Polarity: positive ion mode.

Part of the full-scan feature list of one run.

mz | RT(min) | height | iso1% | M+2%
532.350 | 11.64 | 1.6e2 | 31 | -
353.268 | 11.64 | 6.4e2 | 25 | 6
497.313 | 11.64 | 8.6e1 | - | -
568.237 | 11.65 | 8.1e1 | - | -
337.277 | 11.75 | 1.2e2 | - | -
279.233 | 11.80 | 1.7e2 | - | -
522.285 | 11.81 | 3.0e2 | - | -
523.292 | 11.84 | 1.0e2 | - | -
496.342 | 11.91 | 2.1e2 | 28 | -
489.266 | 11.97 | 1.4e2 | - | -
336.281 | 12.00 | 1.1e2 | - | -
528.411 | 12.04 | 8.0e1 | 37 | -
484.389 | 12.05 | 1.1e2 | 35 | -
410.352 | 12.06 | 9.5e1 | - | -
335.276 | 12.07 | 2.3e2 | - | -
440.361 | 12.07 | 1.4e2 | 30 | -
396.335 | 12.07 | 1.0e2 | 27 | -
366.325 | 12.07 | 9.6e1 | - | -
445.318 | 12.08 | 1.0e2 | 30 | -
401.289 | 12.09 | 1.9e2 | - | -
380.335 | 12.10 | 1.3e2 | - | -
424.366 | 12.10 | 1.2e2 | - | -
379.308 | 12.11 | 1.2e2 | - | -
455.303 | 12.13 | 1.4e2 | - | -
454.294 | 12.16 | 5.0e2 | 26 | -
579.294 | 12.21 | 1.4e2 | 32 | -
496.336 | 12.22 | 1.6e3 | 29 | -
523.360 | 12.22 | 1.1e2 | - | -
522.356 | 12.24 | 3.7e2 | - | -
523.357 | 12.29 | 1.1e2 | - | -
480.309 | 12.46 | 1.2e2 | - | -
522.355 | 12.51 | 8.0e2 | 34 | 8
546.324 | 12.98 | 8.8e1 | 53 | -
711.470 | 13.00 | 2.0e2 | 43 | -
549.415 | 13.00 | 1.4e2 | - | -
873.523 | 13.01 | 1.7e2 | 57 | -
659.365 | 13.01 | 1.0e2 | 41 | -
895.507 | 13.02 | 9.3e1 | - | -
531.405 | 13.06 | 2.4e2 | - | -
465.221 | 13.08 | 1.6e2 | - | -
532.409 | 13.09 | 9.0e1 | - | -
890.550 | 13.10 | 9.8e1 | - | -
549.416 | 13.11 | 1.4e2 | - | -
466.222 | 13.12 | 8.1e1 | 56 | -
337.276 | 13.29 | 2.3e2 | - | -
417.243 | 13.29 | 1.1e2 | - | -
353.270 | 13.36 | 1.2e2 | 26 | -
353.272 | 13.38 | 1.1e2 | 28 | -
337.278 | 13.52 | 1.1e2 | - | -
491.280 | 13.60 | 8.6e1 | 28 | -
539.197 | 13.64 | 1.1e2 | - | -
505.254 | 13.66 | 1.1e2 | - | -
312.266 | 13.67 | 1.4e2 | - | -
447.255 | 13.68 | 1.7e2 | - | -
539.192 | 13.68 | 1.2e2 | 34 | -
311.258 | 13.69 | 6.0e2 | 24 | -
483.276 | 13.69 | 9.3e1 | - | -
465.263 | 13.72 | 2.3e2 | - | -
336.328 | 13.74 | 1.0e2 | - | -
524.373 | 13.78 | 1.6e2 | 28 | -
417.245 | 13.83 | 8.3e1 | - | -
263.241 | 14.07 | 9.5e1 | - | -
139.990 | 14.07 | 9.2e1 | - | -
337.277 | 14.08 | 7.9e1 | - | -
352.324 | 14.13 | 1.4e2 | 26 | -
279.227 | 14.15 | 8.0e2 | - | -
280.239 | 14.16 | 2.0e2 | - | -
333.155 | 14.16 | 8.0e1 | - | -
335.152 | 14.16 | 4.1e2 | 21 | 40
742.514 | 14.21 | 3.0e2 | 47 | -
271.086 | 14.21 | 1.5e2 | - | -
738.431 | 14.21 | 9.0e1 | 83 | -
531.402 | 14.22 | 1.8e3 | 38 | -
711.469 | 14.22 | 1.4e3 | 43 | 11
733.451 | 14.22 | 1.3e3 | 41 | 11
549.416 | 14.22 | 9.6e2 | 36 | 10
756.529 | 14.22 | 6.8e2 | 47 | 12
739.429 | 14.22 | 4.6e2 | 77 | -
497.312 | 14.22 | 4.4e2 | 28 | -
335.260 | 14.22 | 3.0e2 | 29 | -
693.460 | 14.22 | 1.9e2 | - | -
749.429 | 14.22 | 8.1e1 | 49 | -
728.497 | 14.23 | 5.4e2 | 41 | 18
384.699 | 14.23 | 1.5e2 | - | -
1095.166 | 14.23 | 1.4e2 | 95 | -
667.390 | 14.23 | 8.2e1 | - | -
811.538 | 14.25 | 8.4e1 | - | -
806.387 | 14.25 | 8.2e1 | 73 | -
385.193 | 14.26 | 2.0e2 | 46 | -
735.460 | 14.26 | 1.6e2 | - | -
384.194 | 14.27 | 3.8e2 | 48 | -
271.193 | 14.27 | 1.9e2 | - | -
813.402 | 14.27 | 1.6e2 | 46 | 48
533.413 | 14.27 | 1.6e2 | - | -
433.241 | 14.27 | 1.4e2 | 32 | -
353.273 | 14.28 | 8.9e1 | - | -
337.276 | 14.29 | 1.3e2 | 28 | -
433.247 | 14.29 | 1.3e2 | 35 | -
263.238 | 14.30 | 1.7e2 | - | -
767.392 | 14.30 | 1.1e2 | 48 | 57
355.286 | 14.30 | 1.1e2 | - | -
583.413 | 14.30 | 8.4e1 | - | -
600.416 | 14.31 | 1.3e3 | 45 | 12
633.419 | 14.31 | 3.3e2 | 40 | -
617.423 | 14.31 | 3.0e2 | 39 | -
672.430 | 14.31 | 8.8e1 | 60 | -
581.406 | 14.31 | 8.3e1 | - | -
599.413 | 14.32 | 3.3e2 | - | -
616.414 | 14.32 | 2.1e2 | - | -
615.410 | 14.32 | 1.5e2 | - | -
634.421 | 14.32 | 1.5e2 | - | -
573.394 | 14.32 | 8.8e1 | 48 | 18
466.271 | 14.43 | 1.4e2 | - | -
256.264 | 14.62 | 3.4e2 | 23 | -
541.193 | 14.65 | 1.1e2 | - | -
313.274 | 14.65 | 1.0e2 | - | -
637.308 | 14.67 | 6.4e2 | 39 | 8
654.337 | 14.67 | 1.4e2 | - | -
682.365 | 14.67 | 1.1e2 | 43 | -
726.478 | 14.69 | 1.1e2 | 59 | -
731.441 | 14.70 | 2.1e2 | 44 | -
529.390 | 14.70 | 1.6e2 | - | -
616.416 | 14.70 | 8.2e1 | - | -
465.262 | 14.71 | 8.3e2 | 27 | -
447.251 | 14.71 | 8.0e2 | - | -
539.194 | 14.71 | 2.4e2 | - | -
505.257 | 14.71 | 2.3e2 | 34 | -
271.096 | 14.71 | 9.9e1 | - | -
311.260 | 14.72 | 2.5e2 | - | -
483.276 | 14.72 | 9.5e1 | - | -
965.541 | 14.73 | 1.4e2 | - | -
448.257 | 14.74 | 2.2e2 | - | -
270.097 | 14.75 | 1.8e2 | - | -
540.195 | 14.78 | 8.5e1 | - | -
541.196 | 14.79 | 1.4e2 | - | -
282.280 | 14.87 | 4.5e2 | 24 | -
539.194 | 14.89 | 1.6e2 | - | -
354.339 | 14.98 | 9.5e1 | - | -
337.168 | 14.99 | 3.8e2 | 25 | 47
541.203 | 14.99 | 1.1e2 | 36 | -
141.982 | 15.03 | 9.2e1 | - | -
243.887 | 15.04 | 1.0e2 | - | -
735.462 | 15.09 | 1.8e2 | 39 | -
143.962 | 15.09 | 1.3e2 | - | -
735.472 | 15.09 | 1.8e2 | 45 | -
533.424 | 15.09 | 8.7e1 | - | -
308.298 | 15.11 | 1.4e2 | 25 | -
313.275 | 15.14 | 2.4e2 | 27 | -
541.210 | 15.15 | 7.8e1 | - | -
111.015 | 15.18 | 8.4e2 | - | -
112.016 | 15.18 | 4.6e2 | - | -
243.890 | 15.18 | 1.1e2 | - | -
313.276 | 15.20 | 1.9e2 | - | -
111.522 | 15.20 | 1.6e2 | - | -
184.988 | 15.20 | 1.3e2 | - | -
243.886 | 15.20 | 1.1e2 | - | -
113.017 | 15.20 | 9.9e1 | - | -
112.519 | 15.20 | 9.6e1 | - | -
141.984 | 15.21 | 1.2e2 | - | -
140.996 | 15.23 | 9.3e1 | - | -
182.965 | 15.23 | 8.4e1 | - | -
139.989 | 15.24 | 2.2e2 | - | -
591.261 | 15.25 | 2.0e2 | - | -
589.249 | 15.27 | 1.8e2 | - | -
541.208 | 15.27 | 8.9e1 | - | -
100.509 | 15.28 | 2.6e2 | - | -
507.274 | 15.30 | 1.6e2 | - | -
243.889 | 15.30 | 1.0e2 | - | -
593.274 | 15.32 | 2.6e3 | 38 | -
423.312 | 15.32 | 1.0e2 | - | -
441.330 | 15.32 | 9.2e1 | 36 | -
592.269 | 15.33 | 2.6e2 | - | -
441.325 | 15.33 | 9.4e1 | - | -
507.273 | 15.35 | 1.5e2 | - | -
334.319 | 15.42 | 1.4e2 | - | -
140.994 | 15.51 | 7.8e1 | - | -
441.324 | 15.53 | 2.5e2 | 29 | -
423.313 | 15.53 | 1.2e2 | - | -
141.981 | 15.53 | 1.0e2 | - | -
593.277 | 15.58 | 1.6e2 | 46 | -
600.419 | 15.61 | 7.9e1 | - | -
339.346 | 15.62 | 8.2e1 | - | -
243.887 | 15.67 | 8.5e1 | - | -
338.344 | 15.69 | 3.8e2 | 26 | -
406.332 | 15.69 | 1.9e2 | 35 | -
384.349 | 15.69 | 1.5e2 | - | -
571.400 | 15.69 | 1.9e2 | - | -
531.410 | 15.69 | 1.1e2 | - | -
550.537 | 15.70 | 7.9e1 | - | -
592.578 | 15.74 | 8.3e1 | - | -
552.551 | 15.74 | 7.9e1 | 52 | -
580.582 | 15.78 | 8.3e1 | - | -
395.225 | 15.80 | 3.6e2 | 25 | 41
406.335 | 15.80 | 1.2e2 | - | -
354.196 | 15.80 | 9.2e1 | - | -
578.565 | 15.85 | 9.0e1 | - | -
711.467 | 15.88 | 2.0e2 | 34 | -
564.552 | 15.88 | 8.4e1 | - | -
590.565 | 15.88 | 7.9e1 | - | -
604.582 | 15.90 | 8.1e1 | - | -
813.517 | 15.96 | 2.0e2 | 38 | 13
284.292 | 15.97 | 1.0e3 | - | -
285.300 | 15.97 | 2.5e2 | 16 | -
599.409 | 16.00 | 1.1e2 | - | -
594.596 | 16.00 | 8.6e1 | 46 | -
600.424 | 16.01 | 1.6e2 | 50 | -
617.427 | 16.01 | 9.8e1 | - | -
349.280 | 16.03 | 2.0e2 | 24 | -
310.287 | 16.04 | 2.2e3 | - | -
311.310 | 16.04 | 1.1e3 | - | -
293.285 | 16.04 | 2.6e2 | 19 | -
368.290 | 16.04 | 2.4e2 | 15 | -
310.736 | 16.04 | 1.8e2 | - | -
619.612 | 16.04 | 1.7e2 | - | -
389.269 | 16.04 | 1.7e2 | 23 | -
312.317 | 16.04 | 1.6e2 | - | -
620.619 | 16.05 | 1.4e2 | 32 | -
566.568 | 16.06 | 9.6e1 | - | -
580.578 | 16.13 | 8.8e1 | - | -
620.609 | 16.13 | 8.7e1 | - | -
592.581 | 16.17 | 8.0e1 | - | -
338.342 | 16.18 | 1.2e2 | - | -
336.319 | 16.19 | 1.5e3 | - | -
337.330 | 16.19 | 4.7e2 | - | -
319.300 | 16.19 | 4.1e2 | 28 | -
290.210 | 16.19 | 9.4e1 | - | -
144.984 | 16.23 | 8.4e1 | - | -
566.563 | 16.24 | 8.1e1 | - | -
607.296 | 16.32 | 8.6e1 | - | -
620.613 | 16.33 | 7.9e1 | - | -
580.576 | 16.35 | 8.0e1 | 48 | -
594.601 | 16.36 | 8.0e1 | - | -
606.597 | 16.37 | 8.4e1 | - | -
594.597 | 16.40 | 8.4e1 | - | -
144.986 | 16.40 | 8.8e1 | - | -
580.584 | 16.44 | 8.2e1 | - | -
608.615 | 16.47 | 7.8e1 | - | -
592.581 | 16.52 | 8.4e1 | - | -
324.328 | 16.54 | 2.3e2 | 24 | -
144.984 | 16.54 | 8.6e1 | - | -
101.072 | 16.60 | 1.5e2 | - | -
803.549 | 16.67 | 3.3e2 | 59 | -
279.162 | 16.67 | 1.0e2 | - | -
413.264 | 16.68 | 1.2e3 | 29 | -
391.284 | 16.68 | 8.1e2 | 31 | -
149.024 | 16.68 | 2.5e2 | - | -
393.299 | 16.70 | 3.5e2 | - | -
536.165 | 16.85 | 9.8e2 | 51 | 37
541.127 | 16.85 | 2.5e2 | 47 | 36
550.184 | 16.87 | 1.3e2 | - | -
592.577 | 16.90 | 8.4e1 | - | -
592.588 | 16.95 | 7.9e1 | - | -
250.178 | 16.99 | 2.4e2 | 17 | -
957.574 | 17.00 | 9.4e1 | - | -
266.173 | 17.01 | 2.2e2 | - | -
675.673 | 17.01 | 6.2e3 | 44 | 9
339.327 | 17.01 | 2.4e3 | - | -
338.772 | 17.01 | 1.9e3 | - | -
338.879 | 17.01 | 1.9e3 | - | -
321.313 | 17.01 | 8.4e2 | - | -
406.327 | 17.01 | 6.1e2 | 23 | -
322.321 | 17.01 | 2.5e2 | - | -
303.307 | 17.01 | 1.2e2 | - | -
374.306 | 17.01 | 9.4e1 | - | -
284.183 | 17.01 | 7.9e1 | - | -
338.615 | 17.02 | 5.2e2 | - | -
228.196 | 17.02 | 2.6e2 | - | -
697.660 | 17.02 | 1.3e2 | - | -
698.665 | 17.02 | 9.6e1 | - | -
360.332 | 17.02 | 9.4e1 | - | -
649.663 | 17.02 | 9.1e1 | - | -
959.575 | 17.03 | 9.9e2 | 55 | 19
312.326 | 17.03 | 4.8e2 | - | -
954.620 | 17.03 | 3.7e2 | 61 | 21
313.334 | 17.03 | 1.2e2 | - | -
613.498 | 17.03 | 1.0e2 | - | -
620.609 | 17.06 | 1.1e2 | - | -
933.523 | 17.07 | 1.3e2 | - | -
606.596 | 17.07 | 1.0e2 | - | -
580.574 | 17.08 | 9.9e1 | - | -
648.642 | 17.08 | 8.9e1 | - | -
622.626 | 17.08 | 7.9e1 | 58 | -
622.633 | 17.09 | 9.7e1 | 47 | -
590.559 | 17.09 | 8.4e1 | - | -
634.623 | 17.10 | 9.9e1 | - | -
580.581 | 17.11 | 1.1e2 | - | -
608.610 | 17.11 | 1.0e2 | - | -
594.596 | 17.11 | 8.8e1 | - | -
582.595 | 17.11 | 8.2e1 | - | -
618.592 | 17.12 | 9.0e1 | 52 | -
650.650 | 17.13 | 8.4e1 | 42 | -
592.580 | 17.14 | 1.0e2 | - | -
596.612 | 17.17 | 8.0e1 | 39 | -
750.524 | 17.18 | 8.9e2 | 51 | 17
708.514 | 17.18 | 5.7e2 | 49 | 15
663.458 | 17.18 | 3.8e2 | 48 | 17
764.535 | 17.19 | 6.3e2 | 41 | 13
685.438 | 17.19 | 5.5e2 | 45 | 13
763.522 | 17.19 | 4.8e2 | - | -
694.500 | 17.19 | 3.2e2 | 48 | 15
742.503 | 17.19 | 1.4e2 | 55 | -
747.525 | 17.20 | 1.1e2 | 59 | -
736.553 | 17.20 | 8.5e1 | 52 | -
596.599 | 17.22 | 8.6e1 | - | -
578.566 | 17.22 | 9.1e1 | - | -
566.564 | 17.26 | 9.4e1 | 56 | -
634.632 | 17.28 | 8.2e1 | - | -
594.592 | 17.28 | 1.1e2 | - | -
606.595 | 17.28 | 9.7e1 | - | -
636.642 | 17.30 | 9.7e1 | - | -
564.546 | 17.32 | 8.5e1 | - | -
590.562 | 17.32 | 8.0e1 | - | -
608.614 | 17.33 | 1.0e2 | - | -
648.636 | 17.33 | 9.9e1 | - | -
622.627 | 17.33 | 9.3e1 | - | -
646.628 | 17.35 | 9.0e1 | - | -
568.573 | 17.35 | 8.0e1 | - | -
580.570 | 17.37 | 1.1e2 | - | -
632.606 | 17.37 | 8.5e1 | - | -
610.618 | 17.38 | 1.0e2 | - | -
618.595 | 17.39 | 8.9e1 | - | -
608.609 | 17.41 | 9.7e1 | 55 | -
580.579 | 17.42 | 1.0e2 | - | -
865.516 | 17.44 | 1.1e2 | - | -
622.624 | 17.44 | 9.6e1 | - | -
797.520 | 17.45 | 3.4e3 | 45 | 13
792.563 | 17.45 | 1.0e3 | 49 | 16
731.438 | 17.45 | 3.4e2 | 42 | -
613.490 | 17.45 | 2.9e2 | - | -
813.492 | 17.45 | 2.7e2 | 55 | -
691.409 | 17.45 | 2.5e2 | 45 | -
806.577 | 17.45 | 1.7e2 | 49 | 17
753.410 | 17.45 | 1.6e2 | - | -
766.504 | 17.45 | 1.2e2 | - | -
1572.055 | 17.45 | 1.0e2 | - | -
820.594 | 17.45 | 9.6e1 | - | -
771.468 | 17.46 | 5.1e2 | 41 | -
578.559 | 17.46 | 9.8e1 | - | -
833.472 | 17.46 | 9.4e1 | - | -
634.629 | 17.46 | 9.2e1 | - | -
650.647 | 17.49 | 8.1e1 | - | -
566.564 | 17.51 | 9.1e1 | - | -
618.594 | 17.52 | 9.1e1 | - | -
604.577 | 17.52 | 8.8e1 | - | -
582.593 | 17.53 | 7.9e1 | - | -
552.540 | 17.53 | 7.9e1 | - | -
594.597 | 17.54 | 9.6e1 | - | -
648.643 | 17.54 | 8.6e1 | - | -
596.610 | 17.55 | 8.1e1 | - | -
636.642 | 17.55 | 9.4e1 | - | -
171.185 | 17.58 | 1.8e2 | - | -
100.112 | 17.58 | 8.8e1 | - | -
467.106 | 17.61 | 3.4e2 | - | -
469.106 | 17.61 | 1.0e2 | - | -
592.572 | 17.61 | 8.1e1 | - | -
468.104 | 17.62 | 2.0e2 | - | -
226.953 | 17.62 | 9.2e1 | - | -
265.965 | 17.62 | 7.9e1 | - | -
650.645 | 17.64 | 8.2e1 | - | -
624.635 | 17.66 | 8.6e1 | - | -
634.622 | 17.67 | 9.8e1 | - | -
610.613 | 17.67 | 8.2e1 | - | -
646.618 | 17.67 | 8.2e1 | - | -
632.602 | 17.68 | 8.5e1 | - | -
552.549 | 17.71 | 8.2e1 | - | -
624.628 | 17.71 | 8.1e1 | - | -
594.595 | 17.72 | 1.1e2 | - | -
590.552 | 17.72 | 8.1e1 | - | -
604.578 | 17.73 | 8.3e1 | - | -
610.622 | 17.74 | 9.1e1 | - | -
636.643 | 17.74 | 8.8e1 | - | -
564.545 | 17.74 | 8.7e1 | - | -
618.594 | 17.76 | 1.0e2 | - | -
606.595 | 17.76 | 9.5e1 | - | -
648.636 | 17.76 | 9.4e1 | - | -
566.558 | 17.76 | 8.7e1 | - | -
662.655 | 17.76 | 7.8e1 | - | -
580.574 | 17.77 | 9.3e1 | - | -
620.613 | 17.77 | 8.4e1 | - | -
634.631 | 17.78 | 8.0e1 | - | -
144.980 | 17.79 | 4.4e2 | - | -
146.981 | 17.79 | 2.5e2 | - | -
103.957 | 17.80 | 1.7e2 | - | -
490.816 | 17.81 | 9.4e2 | - | -
486.828 | 17.81 | 2.0e2 | - | -
445.802 | 17.81 | 1.1e2 | - | -
487.821 | 17.81 | 9.6e1 | - | -
149.955 | 17.82 | 3.0e2 | - | -
299.888 | 17.82 | 2.1e2 | - | -
151.952 | 17.82 | 1.9e2 | - | -
115.966 | 17.82 | 1.3e2 | - | -
102.509 | 17.82 | 8.2e1 | - | -
243.887 | 17.83 | 1.5e2 | - | -
223.990 | 17.83 | 1.4e2 | 27 | -
241.883 | 17.84 | 4.7e2 | - | -
303.887 | 17.84 | 1.5e2 | - | -
213.892 | 17.88 | 9.0e1 | 25 | -
172.958 | 17.89 | 1.1e2 | - | -
282.913 | 17.89 | 1.0e2 | - | -
158.960 | 17.93 | 4.2e2 | - | -
